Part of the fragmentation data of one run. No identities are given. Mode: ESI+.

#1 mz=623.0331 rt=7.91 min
mz | 321.2417 | 540.0098 | 623.0288 | 558.0167 | 477.9883 | 475.9972 | 541.0076 | 311.9458 | 415.9778 | 455.9896 | 620.4455 | 393.9781 | 367.1969 | 79.0562 | 322.2587 | 243.2847 | 267.1205 | 369.3130
Abund | 999 | 801 | 596 | 563 | 377 | 328 | 300 | 242 | 240 | 203 | 191 | 184 | 170 | 168 | 165 | 161 | 161 | 158

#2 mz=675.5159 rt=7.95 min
mz | 321.2418 | 322.2437 | 377.2675 | 184.0759 | 376.2436 | 322.2709 | 323.2377 | 319.2438 | 323.2676 | 123.0858 | 265.2489 | 239.1505 | 378.2714 | 125.0009 | 185.1193 | 109.1057 | 133.0863 | 121.1505
Abund | 999 | 526 | 403 | 139 | 130 | 115 | 115 | 108 | 100 | 94 | 94 | 93 | 91 | 86 | 85 | 81 | 80 | 75

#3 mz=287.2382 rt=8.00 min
mz | 175.0656 | 188.0723 | 147.0680 | 146.0612 | 176.0710 | 189.0749 | 186.0548 | 202.0940 | 217.1072 | 105.0733 | 117.0720 | 133.0533 | 190.1020 | 118.0678 | 140.9599 | 130.0774 | 120.1505 | 123.1233
Abund | 999 | 578 | 322 | 248 | 214 | 200 | 185 | 175 | 171 | 164 | 164 | 162 | 162 | 151 | 151 | 149 | 146 | 146

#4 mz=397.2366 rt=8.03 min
mz | 397.2343 | 105.0719 | 285.1099 | 143.0849 | 395.2386 | 126.1080 | 151.0588 | 191.1807 | 109.0788 | 135.0821 | 190.1431 | 119.0896 | 162.0735 | 149.0985 | 211.0606 | 264.2443 | 324.2394 | 175.1212
Abund | 999 | 873 | 820 | 725 | 725 | 715 | 694 | 694 | 683 | 662 | 662 | 652 | 652 | 641 | 641 | 631 | 631 | 610

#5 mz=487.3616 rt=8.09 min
mz | 487.3618 | 135.0798 | 279.1438 | 316.2217 | 199.0888 | 202.1126 | 117.0957 | 305.1778 | 339.0227 | 189.0975 | 74.0751 | 299.2651 | 268.2960 | 307.1082 | 195.1064 | 112.0995 | 227.0912 | 376.2570
Abund | 999 | 154 | 136 | 134 | 129 | 117 | 115 | 115 | 115 | 113 | 107 | 105 | 103 | 101 | 97 | 95 | 95 | 95

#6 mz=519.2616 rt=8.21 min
mz | 519.2608 | 363.1687 | 189.0126 | 403.2807 | 177.0917 | 251.0504 | 278.1846 | 281.1599 | 349.1365 | 169.0972 | 476.8811 | 338.2104 | 350.2219 | 129.0560 | 365.1865 | 284.2247 | 364.1783 | 451.3092
Abund | 999 | 172 | 91 | 85 | 84 | 80 | 80 | 80 | 80 | 77 | 77 | 76 | 74 | 73 | 73 | 70 | 70 | 67

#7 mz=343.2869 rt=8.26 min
mz | 177.1643 | 136.0866 | 228.9662 | 81.0714 | 277.0948 | 216.1154 | 251.2362 | 341.2686 | 110.0629 | 135.1213 | 227.1770 | 258.2350 | 121.1002 | 334.3464 | 195.0285 | 283.2637 | 265.2749 | 341.2257
Abund | 999 | 838 | 827 | 792 | 781 | 689 | 666 | 643 | 631 | 620 | 620 | 620 | 597 | 597 | 563 | 563 | 528 | 517

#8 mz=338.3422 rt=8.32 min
mz | 224.1276 | 152.1083 | 225.1330 | 194.0799 | 109.0640 | 336.2534 | 150.0902 | 224.1786 | 226.1310 | 153.1030 | 178.1181 | 195.0926 | 222.9954 | 138.1253 | 255.1612 | 151.0980 | 296.3279 | 153.0218
Abund | 999 | 437 | 336 | 310 | 282 | 189 | 173 | 161 | 155 | 139 | 133 | 129 | 129 | 123 | 119 | 115 | 115 | 109

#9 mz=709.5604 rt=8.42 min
mz | 353.2670 | 379.2830 | 354.2713 | 380.2868 | 378.3364 | 381.2901
Abund | 999 | 995 | 214 | 204 | 63 | 58

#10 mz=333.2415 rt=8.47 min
mz | 224.1291 | 195.0883 | 150.0912 | 194.0895 | 95.0822 | 152.1067 | 182.1170 | 93.0731 | 125.1010 | 119.0830 | 137.0996 | 107.0504 | 123.0829 | 150.1270 | 141.1275 | 91.0589 | 215.1405 | 164.1018
Abund | 999 | 241 | 222 | 175 | 142 | 110 | 105 | 87 | 76 | 75 | 75 | 73 | 72 | 71 | 70 | 69 | 69 | 66

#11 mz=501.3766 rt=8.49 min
mz | 501.3766 | 151.0798 | 90.0657 | 125.0298 | 330.4034 | 127.0875 | 167.0792 | 193.0514 | 481.0706 | 98.0690 | 175.8163 | 210.0739 | 498.3712 | 159.8716 | 169.0894 | 197.0882 | 314.1709 | 387.1423
Abund | 999 | 197 | 138 | 136 | 106 | 105 | 105 | 105 | 105 | 103 | 103 | 103 | 99 | 98 | 98 | 96 | 96 | 96

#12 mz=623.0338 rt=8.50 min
mz | 623.0332 | 540.0129 | 477.9922 | 115.0854 | 558.0109 | 455.9893 | 621.4227 | 353.9597 | 495.9990 | 475.9950 | 369.3101 | 283.1867 | 264.2709 | 606.4813 | 166.1811 | 270.9775 | 82.9453 | 167.1152
Abund | 999 | 828 | 526 | 416 | 359 | 350 | 344 | 302 | 302 | 293 | 254 | 245 | 239 | 224 | 221 | 218 | 209 | 209

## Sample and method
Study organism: Homo sapiens
MS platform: maXis
Preparation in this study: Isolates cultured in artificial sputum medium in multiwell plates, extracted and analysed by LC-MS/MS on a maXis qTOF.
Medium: artificial sputum medium
Material: culture
Title: CF Strains ASM Media
Accession: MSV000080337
